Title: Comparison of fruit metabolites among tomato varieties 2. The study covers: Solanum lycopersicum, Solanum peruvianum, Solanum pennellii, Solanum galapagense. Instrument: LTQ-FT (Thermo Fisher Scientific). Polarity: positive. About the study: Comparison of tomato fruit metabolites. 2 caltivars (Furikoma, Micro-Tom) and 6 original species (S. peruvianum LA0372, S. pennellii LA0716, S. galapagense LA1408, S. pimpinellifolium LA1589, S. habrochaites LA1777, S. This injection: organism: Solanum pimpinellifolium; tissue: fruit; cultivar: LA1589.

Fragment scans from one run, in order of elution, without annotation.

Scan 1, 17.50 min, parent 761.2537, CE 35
431.0048 7
443.0768 5
449.1542 6
461.2346 18
479.0591 34
485.2531 9
515.0254 11
527.2496 19
545.1937 16
563.1160 100
581.0438 99
598.9347 82
680.2593 12
704.4300 9
717.4612 7
725.1260 9
731.6049 10
743.0445 47

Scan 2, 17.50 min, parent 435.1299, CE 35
273.0914 100
417.1391 5

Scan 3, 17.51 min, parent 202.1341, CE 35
85.1134 8
88.0931 4
102.0650 8
113.0520 29
130.1423 37
131.8598 36
134.1302 7
138.1174 14
144.8304 4
156.1478 33
158.9410 78
160.0930 15
165.9854 39
167.0243 30
172.0013 8
174.0708 100
175.0672 53
183.9736 15

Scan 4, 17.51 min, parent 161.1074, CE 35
144.1063 100

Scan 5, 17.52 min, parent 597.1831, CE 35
195.1024 4
273.1207 47
297.2119 6
315.1475 14
339.1428 9
369.0521 5
381.1212 7
399.0836 10
416.4591 6
417.0613 52
434.9655 100
458.9932 4
578.4484 3
579.1083 11

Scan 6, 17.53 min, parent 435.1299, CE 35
273.0945 100
417.1235 4

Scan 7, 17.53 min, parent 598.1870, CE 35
177.0924 66
195.1427 17
273.2657 48
274.1320 33
274.7621 8
315.2044 16
316.0040 17
339.1005 60
404.2274 11
417.0564 12
418.0048 59
435.8599 100
459.2454 10
476.8632 43
477.7894 9
516.5937 9
544.1279 9
580.1696 56

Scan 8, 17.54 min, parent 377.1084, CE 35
127.1442 3
129.0714 72
213.0978 9
231.0167 13
307.9617 31
308.9682 100
341.0576 30
358.9737 3

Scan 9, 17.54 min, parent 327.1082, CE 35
133.1191 16
137.1516 8
153.1749 7
165.0885 13
174.9436 17
191.1574 7
215.1151 12
228.2685 16
233.1156 16
250.9710 83
253.2526 7
267.1901 6
281.2346 8
283.0461 8
284.1224 40
299.2592 8
309.2440 100
317.7417 14

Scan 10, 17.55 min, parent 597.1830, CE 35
258.9219 5
273.0733 50
274.1534 7
285.0146 5
294.8990 12
297.1207 15
315.0601 21
339.1277 20
369.1479 10
381.1796 13
399.0723 15
417.0778 94
434.2078 14
434.9185 100
456.8063 5
459.0034 5
578.4650 6
579.0810 43

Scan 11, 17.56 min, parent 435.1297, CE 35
273.1440 100
417.2386 5

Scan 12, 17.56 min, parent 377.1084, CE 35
127.0247 3
129.0108 66
213.1217 7
231.0529 12
307.9908 30
309.0758 100
341.0312 32
359.1640 3

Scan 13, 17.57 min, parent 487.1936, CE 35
144.1578 4
161.1564 8
307.2137 5
325.1130 100
441.0693 17

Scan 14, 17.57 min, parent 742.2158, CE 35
233.1634 5
273.2148 6
308.1146 100
341.2274 5
450.8810 8
470.1687 11
579.9797 100
612.8954 5
723.9438 4

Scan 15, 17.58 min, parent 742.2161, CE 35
273.1198 9
308.1485 100
341.0699 4
450.8901 10
470.1906 14
580.0371 97
612.9570 4

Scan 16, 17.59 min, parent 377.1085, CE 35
129.0575 53
213.1293 5
231.0737 9
308.0107 27
309.0219 100
341.0951 26

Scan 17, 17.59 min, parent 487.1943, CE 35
325.2252 100
441.0128 49
469.3661 4
470.1861 3

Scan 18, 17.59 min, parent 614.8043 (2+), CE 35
349.1738 15
429.0757 10
436.3077 9
448.2643 58
449.2536 100
451.8792 21
493.0793 11
506.3263 12
507.6316 11
516.2219 11
533.7289 11
535.3004 29
576.2758 14
588.3404 19
596.2770 65
597.3123 17
676.7339 18
855.5415 9

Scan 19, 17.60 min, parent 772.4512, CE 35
592.4295 12
754.3923 100

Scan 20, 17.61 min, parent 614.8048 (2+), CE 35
270.3250 10
355.8728 17
363.2049 10
417.4158 11
448.2093 86
449.2119 100
450.2347 20
451.9548 22
452.9187 16
453.6139 14
481.7429 12
528.7209 11
533.8785 18
571.3112 12
578.2906 10
592.8307 10
596.3749 81
597.7645 30

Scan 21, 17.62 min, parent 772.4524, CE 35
592.4504 11
754.4382 100

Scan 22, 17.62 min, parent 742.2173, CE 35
233.1712 5
273.1694 10
308.0963 100
341.1046 5
451.0146 9
470.1976 12
579.9842 90
612.9990 5
724.0243 4

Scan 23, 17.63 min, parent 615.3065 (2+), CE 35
328.5060 27
371.3164 28
449.2639 26
501.8967 23
534.2706 21
555.6705 54
557.7053 28
563.6667 37
571.1481 19
579.1133 46
585.6663 26
588.6258 42
597.4030 100
669.6002 28
758.6199 19
790.3501 55
848.9885 26
858.3831 23

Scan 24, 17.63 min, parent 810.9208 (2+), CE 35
666.0384 17
680.0414 54
680.9807 6
722.6146 17
727.8016 6
736.5496 100
737.3790 9
788.1080 17
788.9883 4
793.2644 9
794.1102 4
994.4077 5
1065.4924 10
1066.5912 4
1164.5066 18
1165.5491 10
1221.4943 9
1222.5186 4

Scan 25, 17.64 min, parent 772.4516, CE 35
592.4174 19
754.4274 100

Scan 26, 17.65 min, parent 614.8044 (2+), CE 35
417.3040 10
431.1874 9
448.2360 36
449.2491 100
450.6640 14
451.6605 15
453.0913 7
459.3004 10
548.7142 9
570.3828 11
596.3096 94
597.7454 9
709.5667 9
743.2827 41
751.1868 28
789.2515 10
819.3904 8
826.9247 9

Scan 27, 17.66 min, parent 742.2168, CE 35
233.1901 5
273.1517 23
308.0974 100
435.0300 6
470.1608 3
579.9978 32
612.9902 6
667.1744 4

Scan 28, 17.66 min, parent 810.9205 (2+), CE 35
308.2092 5
666.0121 22
680.1333 73
722.6277 22
727.6996 4
736.3878 100
737.0035 69
788.0928 23
792.7413 4
793.3629 9
794.2011 4
994.4321 7
1065.3291 12
1066.4895 5
1164.4860 28
1165.5175 12
1221.5215 11
1222.5179 6

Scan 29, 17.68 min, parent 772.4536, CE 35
592.4171 20
754.3953 100

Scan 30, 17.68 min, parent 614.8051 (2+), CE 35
224.1792 9
263.0979 14
410.3078 9
434.1877 9
448.2501 13
449.1968 100
452.3709 18
453.4216 9
492.5320 12
504.6046 10
556.6550 7
570.4677 10
578.2849 18
594.4747 17
596.4897 98
600.6296 10
685.2530 6
844.6595 6

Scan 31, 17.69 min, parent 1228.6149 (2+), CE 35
430.4391 6
592.3829 32
754.4083 18
916.4868 3
1048.4226 31
1078.5603 4
1210.4045 100

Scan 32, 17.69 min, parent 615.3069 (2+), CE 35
210.3380 23
227.3595 27
308.9504 38
349.3911 22
367.2012 31
450.3495 100
453.6916 35
461.2175 40
477.7183 51
501.3787 46
529.2949 28
571.3187 43
597.1891 81
633.8778 60
700.5798 76
743.2091 43
849.3211 28
1078.5874 39

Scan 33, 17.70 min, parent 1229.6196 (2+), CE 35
430.5371 4
592.3802 26
593.4543 19
754.5107 17
755.5698 16
772.3634 3
1048.4762 17
1049.4796 31
1079.5172 3
1210.5314 52
1211.5491 100

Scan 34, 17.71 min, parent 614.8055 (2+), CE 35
225.1823 5
238.9272 7
275.5483 6
283.0350 7
381.0974 5
400.0677 14
448.1081 29
449.2400 96
450.1368 5
452.7354 5
462.8290 20
468.3134 8
483.3113 8
498.3951 5
557.1496 7
570.2885 20
596.5049 100
597.4367 8

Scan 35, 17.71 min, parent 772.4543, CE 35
592.4128 20
754.4208 100

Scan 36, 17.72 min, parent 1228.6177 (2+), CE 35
430.4389 5
592.5165 29
754.5122 19
916.5099 3
1048.4436 30
1078.3977 3
1210.4614 100

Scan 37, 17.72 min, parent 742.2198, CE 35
233.0956 5
273.1807 25
308.0521 100
434.9565 7
579.9878 13
613.0347 8
667.2040 4

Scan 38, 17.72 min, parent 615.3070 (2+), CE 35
215.5018 45
232.1707 57
232.7803 23
270.3043 63
291.1647 26
307.3657 31
309.2999 25
324.1661 54
450.4391 27
453.3884 87
464.2262 44
500.3760 26
534.8334 100
540.3155 20
596.8521 80
597.5746 20
757.3572 46
1005.5407 23

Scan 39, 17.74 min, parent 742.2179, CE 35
233.1424 5
273.1285 22
308.1003 100
435.0225 6
579.9505 15
612.9367 7
667.1479 5

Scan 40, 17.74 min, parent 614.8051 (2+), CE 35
249.2990 10
263.1660 11
409.4063 12
422.1740 15
433.5878 19
434.3857 22
438.5024 13
448.5309 49
449.3141 100
450.3228 22
452.1130 39
462.8850 9
493.4366 10
547.1674 10
570.5477 24
594.3461 10
596.5018 72
597.3657 15

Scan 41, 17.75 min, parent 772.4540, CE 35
592.4331 20
754.3762 100

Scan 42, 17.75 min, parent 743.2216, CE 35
233.1901 5
273.1649 21
274.2023 14
308.0911 100
309.1263 57
435.0015 6
436.1536 5
580.1138 6
581.0239 15
612.9145 3
614.0425 13
668.2461 9

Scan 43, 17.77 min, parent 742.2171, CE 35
233.1222 7
273.1894 24
308.1710 100
435.0996 5
580.0555 16
612.9834 8
667.0460 6

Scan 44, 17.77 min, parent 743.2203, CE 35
233.0999 7
273.1414 27
274.1357 14
308.1449 100
309.1462 53
434.8994 7
436.0648 7
580.0551 8
581.0847 15
614.0794 11
668.1564 8

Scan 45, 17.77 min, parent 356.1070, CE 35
146.1029 3
163.0680 84
164.0914 100

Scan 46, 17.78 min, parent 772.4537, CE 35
592.4256 20
754.4323 100

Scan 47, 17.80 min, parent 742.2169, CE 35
233.1695 6
273.1238 18
308.1851 100
434.8871 6
450.8301 3
580.0061 19
612.9415 10
667.0480 5

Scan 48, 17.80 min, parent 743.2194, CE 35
233.1870 6
273.1587 20
274.1149 9
308.0897 100
309.1775 36
398.9070 3
434.9748 4
435.8543 3
579.9700 12
581.0484 23
612.9948 6
613.9930 8
667.2266 4
668.2474 4

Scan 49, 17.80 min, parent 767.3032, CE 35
235.1152 31
339.1390 55
356.3054 20
396.2921 16
431.3458 33
438.7050 22
454.2941 30
484.0610 56
505.3417 18
542.0067 24
569.0551 30
575.0029 32
585.9633 17
604.8774 100
613.3638 21
663.3549 41
705.0427 22
749.2862 76

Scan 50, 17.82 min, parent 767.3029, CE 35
265.3151 23
309.8193 30
321.3922 21
356.2527 24
413.3256 23
450.3452 28
501.2659 16
519.4272 17
587.1793 29
604.5513 46
605.2720 100
652.6450 72
675.0339 19
681.0092 17
692.3078 24
705.4057 17
713.3826 62
722.9666 21

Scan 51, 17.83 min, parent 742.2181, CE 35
233.1325 7
273.1819 22
308.0982 100
435.0965 3
580.0928 23
613.0652 7
667.1932 4

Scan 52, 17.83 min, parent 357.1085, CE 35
145.1339 6
163.0584 100
164.0620 50
165.0617 66

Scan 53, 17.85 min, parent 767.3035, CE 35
247.9999 13
275.9570 16
339.1723 23
353.4086 17
356.2136 19
444.6674 11
460.2634 29
473.4636 17
568.9364 21
586.2473 27
587.2270 17
590.1256 23
604.8898 100
605.5859 21
611.2764 28
681.1966 14
710.2204 24
749.2803 32

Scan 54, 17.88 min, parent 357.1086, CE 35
145.1533 4
163.0326 100
164.0657 52
165.0466 69

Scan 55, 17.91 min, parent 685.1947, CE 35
234.1331 5
251.1520 100
273.1657 23
413.1205 3
435.0020 6
523.0815 31
556.0718 3

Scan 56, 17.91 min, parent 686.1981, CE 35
234.0486 3
251.0826 100
252.1716 44
273.0875 20
274.1096 20
435.1594 4
435.9777 4
523.0777 8
524.0084 29

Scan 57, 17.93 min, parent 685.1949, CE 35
234.0526 5
251.0874 100
273.1586 29
413.1227 5
434.9572 6
523.0644 35

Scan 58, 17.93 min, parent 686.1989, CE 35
234.1095 5
251.0661 100
252.0768 58
273.1073 22
274.1619 24
434.9210 4
435.8932 3
523.0545 11
524.0811 32
668.0386 3

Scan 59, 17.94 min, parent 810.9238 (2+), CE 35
666.0282 14
666.8256 4
679.8437 37
680.5089 29
722.6087 14
727.7404 6
736.5606 100
737.4190 11
788.0291 17
788.9120 4
793.5356 11
994.4018 4
1065.5374 9
1066.5398 3
1164.4954 23
1165.5878 10
1221.5032 8
1222.5907 4

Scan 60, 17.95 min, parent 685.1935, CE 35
234.0566 3
251.0812 100
273.2158 23
435.0178 6
522.9675 29

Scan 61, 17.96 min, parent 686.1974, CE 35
234.0217 4
251.1251 100
252.1954 40
273.1138 17
274.1603 17
434.9497 5
435.9031 5
523.1381 12
523.9824 28
556.7667 4

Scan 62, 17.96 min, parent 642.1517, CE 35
273.0612 91
297.1627 4
315.1660 11
339.0949 6
381.1700 7
383.0863 3
484.9708 6
503.0168 13
520.9631 100

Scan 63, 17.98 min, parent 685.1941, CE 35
234.1449 4
251.1225 100
273.2112 25
434.9052 6
523.0381 28

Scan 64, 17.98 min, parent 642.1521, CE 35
273.1640 94
297.2651 6
315.1190 9
339.1922 5
381.0287 5
484.9619 6
503.0108 14
521.0480 100

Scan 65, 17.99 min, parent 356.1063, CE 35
146.1059 4
163.0950 90
164.1397 100
338.3103 7

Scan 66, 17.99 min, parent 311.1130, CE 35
182.1230 20
203.9692 11
204.9043 11
209.0598 10
210.1084 7
211.0430 8
244.9345 31
246.0807 23
247.0370 57
248.2022 8
265.2057 15
268.1267 16
269.0501 15
269.9774 8
282.9434 100
283.9787 25
293.0926 27
294.1744 8

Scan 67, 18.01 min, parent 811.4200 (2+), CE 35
666.2603 15
666.9665 5
680.2927 68
681.0374 15
722.9871 18
728.2623 8
736.7983 100
737.4387 36
788.5805 31
793.6365 11
802.0433 4
995.4155 5
1065.4910 6
1066.4512 9
1164.5731 9
1165.5276 24
1166.5867 8
1222.5751 11

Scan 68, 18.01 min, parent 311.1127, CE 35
149.1302 9
177.0966 6
182.1922 27
202.9792 6
205.0934 8
245.1220 36
246.1622 21
247.1049 45
248.1011 23
265.2592 11
268.0597 6
269.0524 36
282.0391 10
283.0181 100
283.9736 15
293.1002 17
294.0117 9
301.7346 8

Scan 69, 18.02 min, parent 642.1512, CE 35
273.0952 89
297.1734 6
315.0163 10
339.1752 4
381.1374 8
485.0357 7
503.0790 16
520.9602 100

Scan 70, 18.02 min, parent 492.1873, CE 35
312.3205 3
363.2676 5
474.0770 100

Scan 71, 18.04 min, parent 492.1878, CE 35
312.3395 3
363.2508 4
474.0955 100
475.1953 3

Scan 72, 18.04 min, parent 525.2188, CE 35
323.3026 10
324.1110 9
327.1300 10
345.2593 20
361.2218 100
362.1318 38
363.2140 17
374.3372 15
376.1989 14
395.4670 14
396.3922 19
402.1690 13
416.3114 53
441.2529 9
486.2531 24
506.1656 21
507.0759 71
508.0912 17

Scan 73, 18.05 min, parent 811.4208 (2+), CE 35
666.4119 6
680.2306 36
680.9842 10
722.9756 13
736.9422 100
737.9244 5
788.5718 19
793.6286 6
802.1667 5
1065.4451 3
1066.5461 6
1164.6223 9
1165.5662 14
1166.5115 5
1222.4447 6

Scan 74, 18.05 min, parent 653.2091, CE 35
219.2272 15
313.3768 10
393.2814 10
417.1625 9
476.3466 13
490.2598 23
491.2081 16
506.2385 9
518.7963 19
530.9949 17
538.1710 16
567.1210 16
572.1242 16
577.2105 13
580.5812 18
607.4070 47
609.2759 20
635.1926 100
